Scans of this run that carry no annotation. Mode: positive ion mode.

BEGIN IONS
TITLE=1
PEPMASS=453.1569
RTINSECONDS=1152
97.1285 47
98.9457 204
111.0452 118
113.1032 66
154.9892 91
169.0887 51
172.9049 727
182.8690 58
355.0947 999
356.2142 169
END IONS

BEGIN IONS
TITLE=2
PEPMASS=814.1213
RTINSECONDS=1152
795.2283 185
796.2388 200
797.2759 999
END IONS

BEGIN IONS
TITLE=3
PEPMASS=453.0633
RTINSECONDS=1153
98.9729 227
111.1477 102
124.9820 80
127.1297 43
153.0858 55
155.0142 100
172.9219 623
355.1092 999
356.1858 51
435.1791 63
END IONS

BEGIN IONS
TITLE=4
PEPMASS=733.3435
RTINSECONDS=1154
172.9328 54
339.0662 347
340.1733 72
355.2440 65
357.0629 848
358.2128 184
435.1651 90
453.1055 999
454.1167 177
635.1686 66
END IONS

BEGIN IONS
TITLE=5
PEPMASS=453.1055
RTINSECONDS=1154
98.9160 215
113.0880 85
125.1668 98
141.0146 75
153.1931 68
154.9564 143
173.0093 898
354.9842 999
356.0064 173
435.1844 70
END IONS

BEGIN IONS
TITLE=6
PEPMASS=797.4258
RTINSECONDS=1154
343.2332 36
345.2246 41
355.0719 40
401.1815 50
453.0966 999
454.1216 158
591.1594 43
699.3833 120
700.4382 64
741.2959 34
END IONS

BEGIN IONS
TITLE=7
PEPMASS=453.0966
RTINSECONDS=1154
98.9380 249
111.0564 126
112.9207 77
125.1114 90
126.9788 83
155.0184 174
172.9657 820
182.9744 85
355.0330 999
356.0151 216
END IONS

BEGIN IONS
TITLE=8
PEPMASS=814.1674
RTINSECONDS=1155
795.2021 284
796.4550 362
797.2900 999
END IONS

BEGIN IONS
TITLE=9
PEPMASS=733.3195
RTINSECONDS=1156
172.9602 51
339.0626 365
340.1400 57
355.1024 105
357.0966 919
358.2477 188
435.1868 137
453.1218 999
454.0833 196
635.2221 77
END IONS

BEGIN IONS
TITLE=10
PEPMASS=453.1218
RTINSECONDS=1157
98.9691 285
111.0977 124
125.1155 107
139.1481 110
155.0166 179
169.1323 85
172.9606 799
173.9407 88
355.1005 999
356.1999 159
END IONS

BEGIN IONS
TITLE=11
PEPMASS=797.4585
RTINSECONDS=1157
343.2347 41
345.2134 49
355.0444 37
401.1640 45
453.1299 999
454.1736 159
591.1431 49
699.4514 135
700.4492 54
741.1841 44
END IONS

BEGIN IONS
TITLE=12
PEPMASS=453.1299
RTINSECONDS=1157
97.0464 65
99.0027 192
111.0693 131
125.0408 77
139.0644 55
140.9233 81
155.0357 112
172.8917 771
355.0838 999
356.1405 162
END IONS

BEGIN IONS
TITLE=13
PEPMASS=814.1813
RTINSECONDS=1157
795.2128 382
796.4547 410
797.3078 999
799.2203 45
END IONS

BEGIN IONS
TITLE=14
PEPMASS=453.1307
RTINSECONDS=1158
97.0603 74
98.8975 250
111.1373 139
113.0532 68
125.1362 89
127.1039 61
154.9352 125
172.8699 722
355.0609 999
356.2144 67
END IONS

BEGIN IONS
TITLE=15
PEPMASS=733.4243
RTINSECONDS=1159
182.8770 50
339.0533 337
340.0732 52
355.0430 109
357.0729 907
358.1702 169
435.2034 101
453.0959 999
454.2087 196
635.1883 59
END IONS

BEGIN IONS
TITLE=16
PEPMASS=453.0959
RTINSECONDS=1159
97.0804 105
98.9456 333
111.1258 122
126.9811 87
140.9940 73
154.9373 92
172.9478 999
183.1059 80
355.1477 985
356.0669 220
END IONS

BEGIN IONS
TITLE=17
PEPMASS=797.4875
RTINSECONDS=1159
343.2590 49
345.1420 50
355.0424 53
401.1105 57
453.0925 999
454.0582 200
591.0782 42
699.2572 150
700.4269 51
741.2620 45
END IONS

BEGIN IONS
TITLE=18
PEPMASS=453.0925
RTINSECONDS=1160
97.1016 78
98.9284 265
125.1055 92
139.1057 59
140.9996 63
154.9330 137
172.9741 779
355.0633 999
356.1104 214
435.2012 77
END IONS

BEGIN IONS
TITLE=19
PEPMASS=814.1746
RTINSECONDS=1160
795.2902 402
796.4855 513
797.2623 999
799.3252 53
END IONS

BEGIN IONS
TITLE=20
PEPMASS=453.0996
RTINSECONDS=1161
97.0543 67
99.0167 244
111.1496 123
112.9718 62
125.0908 64
154.9612 108
172.9305 737
355.0225 999
356.1225 106
435.1048 75
END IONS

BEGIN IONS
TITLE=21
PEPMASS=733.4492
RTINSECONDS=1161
172.9681 42
339.0797 330
340.1872 48
355.1138 103
357.0430 890
358.2562 193
435.1494 97
453.0886 999
454.0989 236
635.0043 62
END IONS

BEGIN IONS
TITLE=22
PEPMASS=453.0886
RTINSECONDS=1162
98.9852 260
111.0755 131
125.1199 93
127.1622 92
155.0132 94
168.8828 93
172.8642 999
183.0354 99
355.0758 803
356.1230 174
END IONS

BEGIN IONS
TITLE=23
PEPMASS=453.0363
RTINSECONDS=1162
98.9579 221
111.1224 118
125.0684 92
126.9748 70
139.1112 62
155.0210 142
173.0091 830
182.8552 70
355.0732 999
356.0996 152
END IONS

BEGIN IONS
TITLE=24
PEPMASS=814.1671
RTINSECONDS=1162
795.1510 456
796.3368 394
797.2913 999
799.1650 72
END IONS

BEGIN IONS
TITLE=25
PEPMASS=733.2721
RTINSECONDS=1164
172.9789 63
339.0864 316
340.2374 64
355.0782 113
357.1154 864
358.2114 174
435.1504 101
453.0635 999
454.1699 204
635.1258 71
END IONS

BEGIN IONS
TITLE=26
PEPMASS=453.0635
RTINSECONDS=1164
97.0926 117
98.9034 241
111.1459 164
112.9332 101
125.1389 82
155.0386 77
172.9848 963
197.0541 68
355.0653 999
356.1310 156
END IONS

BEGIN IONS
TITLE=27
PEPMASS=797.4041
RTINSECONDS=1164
343.2379 49
345.2883 47
355.1628 45
401.2366 48
453.0508 999
454.0709 190
591.0921 39
699.4152 101
700.4047 70
741.2014 43
END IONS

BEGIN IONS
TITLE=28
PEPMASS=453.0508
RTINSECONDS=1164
98.9202 158
111.1320 97
113.0461 50
125.0258 81
154.9011 119
169.0054 53
172.9111 630
355.0389 999
356.0856 134
435.1531 45
END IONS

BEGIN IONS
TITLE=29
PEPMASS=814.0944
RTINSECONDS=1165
453.1109 31
795.2119 567
796.2429 433
797.2493 999
END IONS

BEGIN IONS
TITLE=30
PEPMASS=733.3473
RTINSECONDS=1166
172.9521 44
338.9971 351
340.1664 60
355.0947 110
357.1421 765
358.2229 163
435.2175 118
453.1585 999
454.1190 194
635.0701 66
END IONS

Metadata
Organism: Natranaeroarchaeum aerophilus
Instrument: LTQ XL
Study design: Intact polar lipids of halo(alkali)philic archaea from hypersaline lakes were profiled, one run per strain. The design is a survey of lipid composition across species, with no experimental treatment.
Sample: setting: hypersaline lake isolate; material: archaeal biomass lipid extract
Project: Lipidome of archaea From Hypersaline Lakes2
MassIVE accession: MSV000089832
